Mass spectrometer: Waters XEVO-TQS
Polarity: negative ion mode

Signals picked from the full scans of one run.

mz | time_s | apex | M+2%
202.848 | 526 | 1.1e6 | -
95.132 | 528 | 3.1e6 | -
336.743 | 528 | 2.8e6 | -
157.189 | 528 | 2.6e6 | -
116.651 | 528 | 2.5e6 | -
157.125 | 528 | 2.4e6 | -
174.031 | 528 | 2.1e6 | -
113.128 | 528 | 2.0e6 | -
157.317 | 528 | 1.9e6 | -
182.804 | 528 | 1.7e6 | -
283.404 | 528 | 1.7e6 | -
232.369 | 528 | 1.6e6 | -
263.618 | 528 | 1.5e6 | -
156.100 | 528 | 1.2e6 | -
172.302 | 528 | 1.0e6 | -
220.266 | 528 | 9.8e5 | -
283.724 | 528 | 8.9e5 | -
172.366 | 530 | 4.2e6 | -
213.478 | 530 | 3.0e6 | -
175.248 | 530 | 2.6e6 | -
156.996 | 530 | 2.4e6 | -
61.893 | 530 | 2.3e6 | -
335.270 | 530 | 2.0e6 | -
273.479 | 530 | 1.8e6 | -
62.149 | 530 | 1.7e6 | -
61.829 | 530 | 1.7e6 | -
94.556 | 530 | 1.5e6 | -
174.415 | 530 | 1.5e6 | -
162.440 | 530 | 1.3e6 | -
112.616 | 530 | 1.2e6 | -
116.458 | 530 | 1.2e6 | -
156.804 | 530 | 1.1e6 | -
77.072 | 530 | 9.4e5 | -
163.400 | 532 | 2.6e6 | -
182.932 | 532 | 1.9e6 | -
293.329 | 532 | 1.6e6 | -
334.630 | 532 | 1.3e6 | -
282.892 | 534 | 2.4e6 | -
255.806 | 534 | 1.7e6 | -
173.839 | 534 | 1.7e6 | -
254.909 | 534 | 1.5e6 | -
280.971 | 534 | 1.3e6 | -
245.240 | 536 | 2.6e6 | -
234.482 | 536 | 2.5e6 | -
245.368 | 536 | 2.3e6 | -
255.357 | 538 | 2.2e6 | -
234.674 | 538 | 1.8e6 | -
202.912 | 538 | 1.7e6 | -
194.459 | 538 | 1.6e6 | -
188.952 | 538 | 1.4e6 | -
286.670 | 538 | 1.4e6 | -
194.779 | 540 | 4.2e6 | -
232.433 | 540 | 3.5e6 | -
216.744 | 540 | 2.7e6 | -
274.311 | 540 | 2.2e6 | -
208.932 | 540 | 2.1e6 | -
208.996 | 540 | 1.8e6 | -
280.843 | 540 | 1.6e6 | -
203.040 | 540 | 1.6e6 | -
362.163 | 540 | 1.3e6 | -
513.139 | 542 | 2.1e6 | -
281.419 | 542 | 1.5e6 | -
323.168 | 542 | 1.2e6 | -
269.189 | 542 | 1.1e6 | -
262.465 | 542 | 1.0e6 | -
216.808 | 544 | 2.6e6 | -
174.863 | 544 | 2.3e6 | -
234.930 | 544 | 2.0e6 | -
310.746 | 544 | 1.5e6 | -
183.252 | 544 | 1.3e6 | -
255.678 | 544 | 1.3e6 | -
293.457 | 544 | 1.2e6 | -
362.355 | 544 | 9.2e5 | -
58.370 | 547 | 4.6e6 | -
282.956 | 547 | 2.2e6 | -
335.462 | 547 | 1.7e6 | -
316.765 | 547 | 1.6e6 | -
209.316 | 547 | 1.5e6 | -
286.734 | 547 | 1.5e6 | -
209.252 | 547 | 1.4e6 | -
174.095 | 547 | 1.4e6 | -
216.616 | 547 | 1.2e6 | -
334.566 | 547 | 1.1e6 | -
268.997 | 547 | 1.1e6 | -
305.111 | 547 | 1.0e6 | -
116.971 | 549 | 3.2e6 | -
119.276 | 549 | 2.9e6 | -
234.546 | 549 | 2.3e6 | -
263.490 | 549 | 2.3e6 | -
112.872 | 549 | 2.2e6 | -
217.256 | 549 | 2.2e6 | -
334.950 | 549 | 2.0e6 | -
156.676 | 549 | 2.0e6 | -
234.866 | 549 | 2.0e6 | -
174.223 | 549 | 1.7e6 | -
254.845 | 549 | 1.6e6 | -
61.893 | 549 | 1.5e6 | -
157.253 | 549 | 1.5e6 | -
217.192 | 549 | 1.5e6 | -
183.316 | 549 | 1.5e6 | -
